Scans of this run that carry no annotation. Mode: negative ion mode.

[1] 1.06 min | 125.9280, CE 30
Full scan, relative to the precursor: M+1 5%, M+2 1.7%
strong (>30%): 41.999
weak (<5%): 97.934

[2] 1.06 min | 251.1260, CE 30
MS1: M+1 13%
strong (>30%): 61.989
medium (5-30%): 59.014 78.919 80.917 85.029

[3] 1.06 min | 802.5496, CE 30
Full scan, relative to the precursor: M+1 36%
strong (>30%): 728.552 752.559
medium (5-30%): 802.560
weak (<5%): 303.229 750.518 750.539

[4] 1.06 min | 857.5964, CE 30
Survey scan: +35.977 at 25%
strong (>30%): 783.608 795.597 857.585
medium (5-30%): 61.990 709.507 735.515 736.525 737.549 752.572 780.595 781.595 782.600 783.557 796.613 797.617 797.638
weak (<5%): 736.552

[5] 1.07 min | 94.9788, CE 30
strong (>30%): 76.970
medium (5-30%): 59.968

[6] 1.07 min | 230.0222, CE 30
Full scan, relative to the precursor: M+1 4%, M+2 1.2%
strong (>30%): 96.961 98.955
medium (5-30%): 81.957 96.971 97.961 99.964

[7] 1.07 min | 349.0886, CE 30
strong (>30%): 61.988

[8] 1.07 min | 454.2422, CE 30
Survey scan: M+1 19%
strong (>30%): 281.245

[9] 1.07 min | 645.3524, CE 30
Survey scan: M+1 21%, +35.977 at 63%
strong (>30%): 557.309

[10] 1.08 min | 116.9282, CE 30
strong (>30%): 99.927

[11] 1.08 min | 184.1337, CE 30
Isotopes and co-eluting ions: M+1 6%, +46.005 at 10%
strong (>30%): 80.966

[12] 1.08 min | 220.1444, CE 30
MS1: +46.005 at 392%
strong (>30%): 59.015 148.056 205.124 220.147
medium (5-30%): 61.993 99.011 121.066 149.057

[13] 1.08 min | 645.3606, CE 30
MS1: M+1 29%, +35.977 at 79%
strong (>30%): 557.309

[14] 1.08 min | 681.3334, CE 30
strong (>30%): 557.304
medium (5-30%): 301.214 377.245 577.258 601.334 645.368
weak (<5%): 397.133

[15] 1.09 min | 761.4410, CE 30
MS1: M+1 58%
strong (>30%): 761.449
weak (<5%): 301.211 679.493

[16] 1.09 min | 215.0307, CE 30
strong (>30%): 135.047
medium (5-30%): 59.018 61.989 78.922 79.956 105.035 107.048

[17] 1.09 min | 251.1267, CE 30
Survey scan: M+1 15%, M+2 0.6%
strong (>30%): 61.989
medium (5-30%): 78.921 80.919

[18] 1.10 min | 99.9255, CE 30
strong (>30%): 41.999

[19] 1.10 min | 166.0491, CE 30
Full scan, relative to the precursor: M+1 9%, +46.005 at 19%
strong (>30%): 79.954 80.919 120.019 136.052
medium (5-30%): 61.989 138.019

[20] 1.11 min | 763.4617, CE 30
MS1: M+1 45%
strong (>30%): 763.467

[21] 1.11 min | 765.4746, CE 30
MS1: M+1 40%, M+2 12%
strong (>30%): 765.481
weak (<5%): 763.456

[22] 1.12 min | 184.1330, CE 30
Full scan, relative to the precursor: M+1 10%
strong (>30%): 80.967 110.022

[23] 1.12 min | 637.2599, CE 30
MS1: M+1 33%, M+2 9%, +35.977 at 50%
strong (>30%): 593.238

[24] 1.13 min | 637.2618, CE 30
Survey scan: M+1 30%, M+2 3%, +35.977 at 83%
strong (>30%): 593.235
medium (5-30%): 555.283

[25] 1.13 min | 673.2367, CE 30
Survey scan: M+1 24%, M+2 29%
strong (>30%): 593.237
medium (5-30%): 397.129 637.260
weak (<5%): 275.205

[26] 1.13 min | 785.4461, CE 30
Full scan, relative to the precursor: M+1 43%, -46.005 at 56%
strong (>30%): 785.445
medium (5-30%): 722.523
weak (<5%): 255.237 507.207 593.235 711.491 725.536

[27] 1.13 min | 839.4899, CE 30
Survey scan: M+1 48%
strong (>30%): 839.493
weak (<5%): 765.520 765.541 779.561 779.592 785.439

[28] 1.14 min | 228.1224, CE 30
strong (>30%): 96.961
medium (5-30%): 79.959 97.961 184.136

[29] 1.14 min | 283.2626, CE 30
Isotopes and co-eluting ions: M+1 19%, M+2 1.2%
strong (>30%): 283.258
medium (5-30%): 59.014 239.160
weak (<5%): 61.988 96.964 101.023 195.166

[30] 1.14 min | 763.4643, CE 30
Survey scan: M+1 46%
strong (>30%): 763.466

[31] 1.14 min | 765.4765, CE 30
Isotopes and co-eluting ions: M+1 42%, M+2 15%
strong (>30%): 765.479
weak (<5%): 763.466

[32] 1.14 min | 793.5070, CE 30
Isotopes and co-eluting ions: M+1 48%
strong (>30%): 793.516
weak (<5%): 765.473 790.998

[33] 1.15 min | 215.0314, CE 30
strong (>30%): 107.049 135.048 154.053
medium (5-30%): 59.012 97.028 106.047

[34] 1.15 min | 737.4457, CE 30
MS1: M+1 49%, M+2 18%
strong (>30%): 737.445
weak (<5%): 392.213 557.481 663.429

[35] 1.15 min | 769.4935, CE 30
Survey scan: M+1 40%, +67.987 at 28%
strong (>30%): 769.498
medium (5-30%): 535.303
weak (<5%): 251.202 275.200 307.267 737.444 737.472

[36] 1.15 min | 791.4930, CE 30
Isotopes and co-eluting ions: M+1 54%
strong (>30%): 791.498
weak (<5%): 717.528 771.526 789.027

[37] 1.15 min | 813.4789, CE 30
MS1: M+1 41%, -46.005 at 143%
strong (>30%): 813.479
weak (<5%): 61.988 275.203 739.505 750.532 752.571 753.555 791.481 791.515

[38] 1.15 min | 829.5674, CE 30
strong (>30%): 755.564
medium (5-30%): 61.989 275.203 708.487 752.553 754.572 767.533 767.577 779.558 782.615 783.599 813.496 829.566
weak (<5%): 682.497 779.587

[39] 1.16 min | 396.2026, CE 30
strong (>30%): 61.988 396.203
weak (<5%): 59.012

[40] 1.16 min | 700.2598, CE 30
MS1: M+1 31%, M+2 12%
strong (>30%): 593.230
medium (5-30%): 637.255

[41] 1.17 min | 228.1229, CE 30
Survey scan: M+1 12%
strong (>30%): 96.961
medium (5-30%): 79.957 156.138
weak (<5%): 97.956

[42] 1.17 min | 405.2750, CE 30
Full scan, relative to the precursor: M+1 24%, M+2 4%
strong (>30%): 405.275
weak (<5%): 78.959

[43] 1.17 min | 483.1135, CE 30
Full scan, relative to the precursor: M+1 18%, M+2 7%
strong (>30%): 145.015 255.229 273.048 359.043 391.070 419.055 419.078 451.095 483.120
medium (5-30%): 71.017 99.008 112.989 125.036 155.000 161.043 185.023 215.052 231.029 245.047 305.063 405.275 483.108

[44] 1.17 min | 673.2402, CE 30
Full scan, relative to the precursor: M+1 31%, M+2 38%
strong (>30%): 593.236
medium (5-30%): 397.129
weak (<5%): 637.263 673.249

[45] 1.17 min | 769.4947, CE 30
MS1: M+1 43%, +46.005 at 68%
strong (>30%): 769.497
medium (5-30%): 535.303
weak (<5%): 251.204 307.263 717.529 767.034

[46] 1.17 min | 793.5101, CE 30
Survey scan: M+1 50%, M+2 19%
strong (>30%): 793.512
weak (<5%): 673.476 790.977

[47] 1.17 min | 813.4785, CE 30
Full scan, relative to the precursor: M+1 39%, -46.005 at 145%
strong (>30%): 813.483
weak (<5%): 61.989 739.505 750.532 753.550 753.580 793.516

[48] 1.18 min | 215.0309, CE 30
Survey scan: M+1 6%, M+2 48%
strong (>30%): 135.046
medium (5-30%): 59.011 107.046

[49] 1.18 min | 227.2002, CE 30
strong (>30%): 96.960

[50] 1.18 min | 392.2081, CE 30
strong (>30%): 149.034 392.211
medium (5-30%): 112.040 142.051 177.028 182.044 223.073
weak (<5%): 65.999 106.026 110.023 124.005 136.004

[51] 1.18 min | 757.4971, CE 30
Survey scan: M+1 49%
strong (>30%): 757.500
medium (5-30%): 521.287
weak (<5%): 253.212 293.247

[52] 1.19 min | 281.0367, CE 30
strong (>30%): 59.015 61.989 124.007
medium (5-30%): 41.999 79.956

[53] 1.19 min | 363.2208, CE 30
strong (>30%): 83.055 127.066 139.110 147.084 151.116 177.095 179.143 183.097 195.144 345.248
medium (5-30%): 59.013 97.034 109.055 155.066 190.132 247.200

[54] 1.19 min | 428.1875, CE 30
strong (>30%): 61.988
medium (5-30%): 239.048

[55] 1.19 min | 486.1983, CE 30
strong (>30%): 61.991 250.177

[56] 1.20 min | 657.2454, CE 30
strong (>30%): 577.245
medium (5-30%): 275.198 575.424 655.426

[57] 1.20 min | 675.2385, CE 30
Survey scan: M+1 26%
strong (>30%): 593.236
medium (5-30%): 334.152 593.305 595.238 637.263 639.250 657.500
weak (<5%): 595.281

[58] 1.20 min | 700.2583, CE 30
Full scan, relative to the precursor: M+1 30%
strong (>30%): 593.234

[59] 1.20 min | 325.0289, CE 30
strong (>30%): 59.014 112.043 124.039 166.050 196.058
medium (5-30%): 61.986 99.011 148.049 150.055

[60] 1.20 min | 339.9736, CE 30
strong (>30%): 61.988 248.967 248.979
medium (5-30%): 112.037 116.926 184.133 217.952

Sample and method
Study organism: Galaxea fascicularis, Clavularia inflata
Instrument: ABI Sciex 6600 TripleTOF
Method: HILIC, negative mode
Material: whole coral holobiont
Time: 72 h
Treatment: control (27 °C)
Sample: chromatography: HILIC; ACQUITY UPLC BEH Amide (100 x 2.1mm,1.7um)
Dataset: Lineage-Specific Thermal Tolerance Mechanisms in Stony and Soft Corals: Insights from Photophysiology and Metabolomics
